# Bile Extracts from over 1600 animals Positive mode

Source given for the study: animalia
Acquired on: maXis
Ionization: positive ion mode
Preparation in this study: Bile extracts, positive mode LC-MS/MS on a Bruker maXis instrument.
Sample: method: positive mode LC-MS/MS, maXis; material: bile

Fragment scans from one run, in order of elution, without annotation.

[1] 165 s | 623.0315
331.9536 12
393.9690 21
413.9766 16
415.9702 16
455.9876 22
475.9955 24
477.9888 38
540.0057 100
558.0178 32
623.0313 82

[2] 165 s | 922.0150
301.0653 1
377.1475 2
453.9396 1
480.0881 1
677.9749 2
711.9164 1
729.9358 1
789.9910 3
791.0057 1
922.0085 100

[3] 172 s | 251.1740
115.0446 6
122.0393 6
132.9003 8
133.9674 10
136.0683 5
137.1046 37
138.1150 10
179.9765 5
206.1548 10
251.1716 100

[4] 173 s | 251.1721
106.0577 5
132.8901 4
133.9673 8
134.9044 5
137.1072 44
138.1108 8
174.0971 7
175.0800 5
231.1460 6
251.1742 100

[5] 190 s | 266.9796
204.9452 12
222.9574 8
238.9860 10
240.9652 46
241.0200 9
242.9512 9
243.0021 12
258.9739 100
259.9711 13
260.9575 23

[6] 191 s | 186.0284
142.1607 13
149.0425 33
151.0226 13
151.0397 11
167.0032 16
167.0563 61
168.9861 20
169.0337 100
170.0397 19
171.0307 10

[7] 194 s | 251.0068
186.9965 9
188.9704 14
206.9866 13
224.9911 28
227.0335 9
231.0101 14
241.0265 23
242.9524 8
243.0017 100
244.0063 9

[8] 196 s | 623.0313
331.9545 12
393.9708 25
413.9753 15
415.9706 15
455.9875 20
475.9934 22
477.9899 40
540.0067 100
558.0176 39
623.0329 90

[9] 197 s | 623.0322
393.9705 23
413.9750 15
415.9714 12
455.9871 19
475.9933 24
477.9901 37
540.0059 100
541.0112 12
558.0185 34
623.0323 85

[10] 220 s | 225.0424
151.0198 2
165.1372 2
190.9989 8
191.9982 3
192.9952 3
207.0333 9
208.0346 3
209.0094 9
210.0120 3
225.0417 100

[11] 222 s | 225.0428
148.9608 6
153.0084 5
177.1381 5
181.0923 5
185.0044 5
190.9983 8
207.0294 7
207.0842 5
209.0196 6
225.0420 100

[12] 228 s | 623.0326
393.9678 22
413.9779 13
415.9722 16
455.9870 20
475.9955 21
477.9897 38
540.0070 100
541.0151 13
558.0157 30
623.0311 88

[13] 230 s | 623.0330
393.9685 24
413.9761 15
415.9727 14
455.9880 19
475.9933 22
477.9895 42
540.0062 100
541.0099 14
558.0160 34
623.0326 84

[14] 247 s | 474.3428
107.0789 14
109.1004 20
135.1168 13
144.1036 26
147.1188 14
149.1387 11
161.1335 12
189.1074 18
257.1332 14
474.3425 100

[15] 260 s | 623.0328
393.9725 23
413.9757 13
415.9711 12
455.9875 22
475.9941 23
477.9896 40
540.0051 100
541.0089 11
558.0175 35
623.0312 94

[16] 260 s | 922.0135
363.2184 2
520.3199 3
538.3152 4
610.2502 2
628.2552 3
629.2303 2
629.2693 2
677.9507 2
677.9954 2
922.0142 100

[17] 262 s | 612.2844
148.0020 4
184.0743 3
256.0204 7
558.2290 10
559.2282 3
571.2677 3
576.2222 4
594.2609 11
595.2801 4
612.2862 100

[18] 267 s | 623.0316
393.9697 22
413.9771 13
415.9715 13
455.9850 18
475.9934 21
477.9894 36
540.0060 98
541.0102 12
558.0182 32
623.0316 100

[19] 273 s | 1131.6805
504.3126 15
522.3232 100
523.3273 32
524.3248 10
538.3188 23
539.3210 8
540.3326 46
541.3358 15
556.3282 8
558.3438 14

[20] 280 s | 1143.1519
522.3227 100
523.3259 33
540.3329 77
541.3388 28
558.3452 31
562.3191 19
563.3207 18
580.3291 64
581.3309 55
582.3291 32

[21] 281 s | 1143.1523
522.3227 100
523.3277 34
540.3337 83
541.3379 30
558.3454 32
562.3157 21
563.3182 18
580.3272 66
581.3306 62
582.3279 35

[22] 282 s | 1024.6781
126.0203 4
413.2994 3
504.3116 16
505.3216 7
522.3226 100
523.3281 32
524.3225 10
540.3327 21
541.3376 9
558.3479 4

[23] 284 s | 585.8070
126.0195 11
201.1640 11
215.1795 12
504.3093 30
505.3151 13
522.3245 47
523.3197 14
576.2416 100
577.2437 35
578.2513 14

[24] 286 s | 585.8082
126.0217 15
236.0600 9
323.2731 11
504.3132 33
505.3194 9
522.3227 50
523.3263 18
576.2442 100
577.2468 33
578.2457 16

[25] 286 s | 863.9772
504.3105 16
505.3174 8
522.3225 100
523.3293 31
524.3242 11
540.3293 24
541.3387 6
576.2440 9
594.2530 14
595.2518 4

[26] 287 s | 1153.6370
504.3115 19
522.2429 14
522.3238 100
523.3256 39
524.3260 14
540.3378 33
580.3276 37
596.3088 18
1081.5884 27
1082.5977 30

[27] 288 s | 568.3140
126.0215 23
148.0029 23
236.0613 13
504.3134 33
522.3224 50
523.3252 18
544.3063 100
545.3073 34
560.2657 13
562.3104 34

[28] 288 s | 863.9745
504.3112 20
505.3192 6
522.3215 100
523.3254 38
524.3268 9
540.3356 26
541.3317 8
558.3422 5
576.2369 7
594.2525 10

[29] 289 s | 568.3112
126.0222 22
148.0021 30
215.1791 13
236.0566 16
504.3112 28
522.3218 78
523.3273 20
544.3059 100
545.3055 32
562.3162 32

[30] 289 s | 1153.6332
504.3153 17
522.3240 100
523.3267 30
524.3253 12
540.3339 29
541.3430 12
562.3192 17
580.3250 26
1081.5939 24
1082.5980 16

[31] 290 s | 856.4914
504.3131 16
522.3241 100
523.3256 31
524.3263 9
540.3334 16
541.3339 7
544.3077 6
562.3153 13
580.3200 13
581.3286 5

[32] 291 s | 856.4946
504.3120 18
505.3170 6
522.3232 100
523.3246 35
524.3241 11
540.3343 24
541.3373 9
544.3105 9
562.3170 12
580.3270 19

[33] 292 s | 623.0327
331.9545 12
393.9704 24
413.9769 16
415.9714 13
455.9882 21
475.9942 24
477.9883 40
540.0053 100
558.0176 34
623.0309 99

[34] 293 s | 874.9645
504.3139 18
505.3343 8
522.3267 100
523.3227 28
524.3365 11
540.3367 31
541.3347 10
544.3109 6
562.3298 10
580.3271 12

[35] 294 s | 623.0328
331.9539 12
393.9699 23
413.9781 15
415.9734 14
455.9881 20
475.9948 23
477.9891 39
540.0058 100
558.0171 31
623.0322 90

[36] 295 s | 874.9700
504.2773 8
504.3142 15
522.3247 100
523.3277 40
524.3313 11
540.3348 34
541.3433 8
544.3115 12
562.3141 17
580.3326 14

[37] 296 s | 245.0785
132.0834 100
133.0934 19
134.0957 19
146.0984 28
147.1059 38
154.0749 16
157.1032 22
160.1089 20
161.1041 19
212.0572 16

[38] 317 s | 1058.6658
441.3328 3
459.3451 2
481.2990 2
504.3130 2
506.3287 100
507.3326 31
508.3303 9
509.3338 2
524.3399 10
525.3426 3

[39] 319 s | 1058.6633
383.3292 2
441.3325 3
481.2974 2
506.3282 100
507.3306 32
508.3296 9
509.3323 2
524.3385 11
525.3435 4
542.3486 2

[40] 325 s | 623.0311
393.9701 23
413.9736 16
415.9718 15
455.9885 22
475.9925 20
477.9892 40
540.0054 96
541.0108 13
558.0158 29
623.0318 100

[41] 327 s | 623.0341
393.9693 20
413.9753 17
415.9709 13
455.9872 20
475.9935 20
477.9897 42
540.0062 100
541.0082 15
558.0130 30
623.0335 93

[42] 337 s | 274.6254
135.1192 15
184.0720 35
188.9248 24
214.9411 44
232.9502 15
237.9928 20
240.0935 16
252.9530 17
256.0012 100
270.9667 30

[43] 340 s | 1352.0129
157.0862 4
397.3087 8
398.3136 2
415.3183 100
416.3224 31
417.3250 4
433.3288 15
434.3315 4
451.3400 41
452.3436 13

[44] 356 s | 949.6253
104.1071 17
184.0733 35
313.2750 4
459.2462 7
478.3297 7
496.3382 100
497.3421 30
498.3464 3
518.3215 13
519.3253 4

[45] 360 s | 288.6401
124.9986 28
181.0270 29
184.0706 62
188.9246 18
214.9427 25
240.1000 81
256.0038 100
268.2957 25
270.9627 19
274.0175 49

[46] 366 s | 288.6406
104.1075 15
181.0275 14
184.0725 30
214.9404 30
232.9533 13
240.0984 51
252.9544 20
256.0022 100
270.9655 33
274.0123 40

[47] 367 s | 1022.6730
104.1068 12
184.0717 23
407.3263 8
425.3427 5
465.2987 6
504.3484 4
505.2971 9
522.3533 100
523.3580 28
524.3626 5

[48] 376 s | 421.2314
141.0871 11
144.0965 12
146.9787 72
163.1165 13
184.0765 41
203.0433 17
221.0176 10
221.0517 78
321.1446 98
421.2290 100

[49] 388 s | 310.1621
104.1065 12
184.0738 11
213.9575 16
214.9388 21
237.9871 10
240.9536 10
252.9544 18
256.0042 100
270.9645 27
274.0126 40

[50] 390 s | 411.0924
169.0526 12
184.0751 21
225.0450 25
226.0466 31
227.0388 48
228.0411 15
229.0196 10
301.0587 15
302.0638 20
411.0930 100

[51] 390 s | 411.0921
109.1034 10
144.0996 15
184.0756 37
223.0657 10
225.0436 15
226.0519 10
227.0360 36
228.0397 11
301.0670 14
411.0960 100

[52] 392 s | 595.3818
115.0408 2
171.0617 3
184.0727 6
189.0726 3
267.2594 2
341.2982 4
455.3331 14
456.3347 3
553.2450 2
595.3807 100

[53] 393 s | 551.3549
104.1083 5
124.9990 1
184.0732 59
185.0748 4
199.0980 2
215.0872 1
367.3116 1
481.2591 2
506.2934 1
551.3563 100

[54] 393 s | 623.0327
184.0739 40
393.9715 21
413.9769 14
415.9716 14
455.9854 20
475.9957 22
477.9879 40
540.0062 94
558.0140 37
623.0332 100

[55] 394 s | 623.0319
184.0754 34
331.9530 14
393.9702 22
413.9749 16
455.9882 21
475.9937 22
477.9892 44
540.0066 100
558.0154 26
623.0337 90

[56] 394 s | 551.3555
104.1060 15
124.9996 3
163.0185 1
184.0731 100
185.0793 7
186.0819 1
367.3192 3
532.3726 3
533.3524 1
551.3569 38

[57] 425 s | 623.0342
331.9519 16
393.9742 19
413.9762 15
415.9683 15
455.9891 20
475.9948 23
477.9877 35
540.0038 100
558.0173 33
623.0306 91

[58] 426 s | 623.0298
331.9528 12
393.9707 25
413.9767 15
455.9874 22
475.9926 30
477.9909 40
540.0042 100
541.0098 11
558.0175 27
623.0319 89

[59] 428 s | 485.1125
184.0740 6
223.0643 6
225.0416 13
226.0435 9
227.0403 11
299.0606 7
300.0613 7
301.0545 17
302.0558 5
485.1091 100

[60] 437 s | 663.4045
184.0714 95
325.2182 11
335.1602 26
358.1738 14
359.1639 100
360.1690 24
361.1669 10
379.2655 12
379.2810 14
383.1628 9

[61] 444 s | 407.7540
124.9994 20
163.0160 50
184.0760 44
333.1540 21
335.1693 64
336.1705 29
337.1758 22
353.1741 29
355.1945 100
356.1949 22

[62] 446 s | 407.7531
124.9987 16
163.0150 26
181.0260 12
184.0734 32
335.1661 57
336.1665 12
337.1859 16
353.1765 23
355.1921 100
356.1918 15

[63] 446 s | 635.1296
100.0758 4
184.0702 35
253.1496 4
264.1243 4
299.0569 6
376.0780 4
426.9793 4
633.1692 4
633.3676 4
635.1278 100

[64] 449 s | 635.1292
184.0730 13
225.0400 4
300.0671 4
301.0565 3
357.0417 3
357.0708 3
358.0497 2
361.0328 3
493.4048 3
635.1271 100

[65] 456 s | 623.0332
184.0739 19
331.9540 14
393.9672 24
413.9778 15
455.9898 21
475.9930 16
477.9868 40
540.0084 100
558.0164 37
623.0346 85

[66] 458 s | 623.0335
184.0758 17
393.9691 28
415.9672 14
455.9853 24
475.9923 23
477.9910 41
540.0065 100
541.0121 14
558.0157 33
623.0307 89

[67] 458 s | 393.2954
95.0894 15
132.1006 60
184.0670 18
223.1678 7
265.2559 12
327.0838 11
327.2253 9
329.1846 12
347.1855 16
393.2966 100

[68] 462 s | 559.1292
223.0639 2
225.0425 4
227.0379 3
285.0099 2
299.0649 3
300.0621 3
301.0546 3
357.0657 5
358.0634 3
559.1292 100

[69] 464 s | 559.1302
223.0642 3
224.0636 2
225.0485 5
226.0430 3
227.0404 4
287.0067 3
300.0616 2
301.0580 4
357.0652 4
559.1295 100

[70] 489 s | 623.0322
393.9715 25
413.9721 19
455.9842 19
475.9927 22
477.9877 38
540.0049 100
558.0123 35
620.0934 17
621.0975 23
623.0314 100

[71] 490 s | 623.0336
393.9657 33
413.9800 17
455.9815 22
475.9933 27
477.9865 45
540.0024 94
558.0200 42
620.0928 19
621.0921 36
623.0245 100

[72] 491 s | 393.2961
121.0901 6
184.0718 11
195.9489 6
226.9290 11
281.1053 6
281.1753 20
331.1321 10
352.2191 9
391.3069 6
393.2928 100

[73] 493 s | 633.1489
223.0642 2
225.0484 2
287.0068 1
299.0624 2
300.0642 1
301.0555 2
355.0664 2
356.0705 2
357.0668 4
633.1491 100

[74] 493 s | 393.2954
184.0725 7
209.0305 3
227.0454 6
281.1682 17
282.1665 3
301.0510 3
350.2041 3
352.2205 9
353.2229 4
393.2974 100

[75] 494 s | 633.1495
223.0609 2
225.0560 2
287.0065 2
299.0653 2
300.0603 2
301.0565 2
355.0644 2
357.0696 4
361.0310 2
633.1497 100

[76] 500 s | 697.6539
98.9898 5
184.0724 42
311.2935 6
360.2680 8
360.3213 100
361.2914 12
361.3228 18
362.3060 8
478.3449 5
633.1450 5

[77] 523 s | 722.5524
164.0111 4
184.0719 19
185.0654 3
385.2753 7
578.5302 3
579.5323 4
581.4390 5
581.5040 5
585.4894 6
722.5558 100

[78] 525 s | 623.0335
393.9663 21
413.9817 14
415.9695 20
455.9869 20
475.9880 24
477.9917 40
540.0063 82
541.0049 15
558.0207 34
623.0322 100

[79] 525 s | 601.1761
167.0573 10
190.9158 8
225.0495 7
299.0310 6
300.0669 8
301.0608 17
357.0716 6
557.5082 12
599.4703 6
601.1789 100

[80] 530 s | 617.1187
208.9015 7
223.0611 7
224.0551 7
225.0019 7
226.9579 11
299.0533 7
540.0047 15
558.0173 9
615.5864 9
617.1157 100

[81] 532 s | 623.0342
393.9697 20
413.9784 13
415.9682 18
455.9861 17
475.9930 19
477.9856 26
540.0071 100
541.0086 11
558.0173 36
623.0357 74

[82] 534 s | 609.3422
185.1187 5
200.9533 6
243.0435 3
255.1979 5
283.2600 18
299.0624 6
321.2282 4
606.4637 5
607.3149 9
609.3391 100

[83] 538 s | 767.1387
146.9791 5
164.0075 8
184.0731 30
337.2738 7
339.2892 12
622.4897 5
623.4993 34
624.5059 19
625.5093 7
767.1392 100

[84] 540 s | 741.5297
167.0553 48
225.0430 22
239.0941 33
299.0599 100
300.0601 29
359.0269 54
360.0282 20
415.0355 20
599.4996 51
600.5041 18

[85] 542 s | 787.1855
164.0073 13
184.0727 100
645.4877 13
646.4880 8
743.4627 8
783.1858 50
784.1846 68
784.4866 16
785.1835 48
787.1892 8

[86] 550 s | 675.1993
184.0692 4
241.0905 5
285.0129 5
286.9986 5
299.0580 6
301.0596 7
355.0686 6
356.0771 7
357.0643 8
675.1943 100

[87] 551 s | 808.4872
146.9824 29
167.9801 19
184.0725 75
185.9907 12
373.2083 15
480.2486 8
487.2227 13
552.2470 14
625.5156 12
808.4893 100

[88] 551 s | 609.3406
200.9483 3
255.2304 3
283.2092 3
283.2623 16
358.9793 3
568.2856 3
607.3159 5
607.3957 5
607.4791 5
609.3384 100

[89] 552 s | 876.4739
146.9788 9
167.9818 8
184.0746 7
373.2209 7
487.2364 8
758.4752 23
759.4774 9
808.4866 100
809.4966 51
810.4934 17

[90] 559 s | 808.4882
146.9815 14
167.9781 8
184.0734 100
185.0745 9
185.9897 7
373.2101 5
487.2195 8
552.2491 9
625.5176 6
808.4913 50

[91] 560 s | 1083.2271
758.4778 15
808.4348 9
808.4863 26
808.5611 9
809.4767 21
884.4023 6
1081.0436 6
1081.1295 31
1081.2324 92
1083.2256 100

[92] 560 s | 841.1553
146.9843 29
184.0691 14
599.5019 13
723.4958 16
779.5618 10
782.5369 21
782.5900 13
784.4872 34
785.4880 17
841.1486 100

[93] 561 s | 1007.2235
743.4632 13
758.4932 9
802.5362 28
803.5298 10
808.4111 9
808.4911 33
809.4761 16
1005.1268 23
1005.2239 89
1007.2211 100

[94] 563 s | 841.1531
146.9756 16
184.0649 10
184.0837 7
599.5059 6
723.4939 7
782.5812 7
784.3890 6
784.4884 22
785.4855 13
841.1491 100

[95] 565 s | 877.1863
216.9214 16
359.0537 36
433.0694 31
467.1066 31
468.0990 18
541.1186 100
542.1153 56
543.1200 33
808.4880 53
809.4862 30

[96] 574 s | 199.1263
109.0344 5
153.0501 9
154.1594 4
169.0498 8
169.0758 12
170.0298 4
171.0347 5
181.0684 11
181.1147 100
182.1203 18

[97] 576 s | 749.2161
146.9795 13
184.0757 13
226.9461 15
356.0722 17
357.0504 14
359.0213 15
569.4515 15
613.4689 34
693.4406 12
749.2150 100

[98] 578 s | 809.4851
146.9809 18
167.9783 9
184.0718 100
185.0766 10
216.9234 11
373.2118 6
487.2242 7
552.2437 8
627.5349 6
809.4770 23

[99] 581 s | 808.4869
146.9810 12
167.9754 10
184.0725 100
185.0737 7
185.9836 6
216.9204 5
373.2076 10
487.2110 5
552.2494 7
808.4894 53

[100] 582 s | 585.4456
107.9714 2
213.0028 2
226.9478 2
252.9839 2
318.2744 2
486.3555 3
529.3701 8
530.3975 3
583.4913 2
585.4465 100
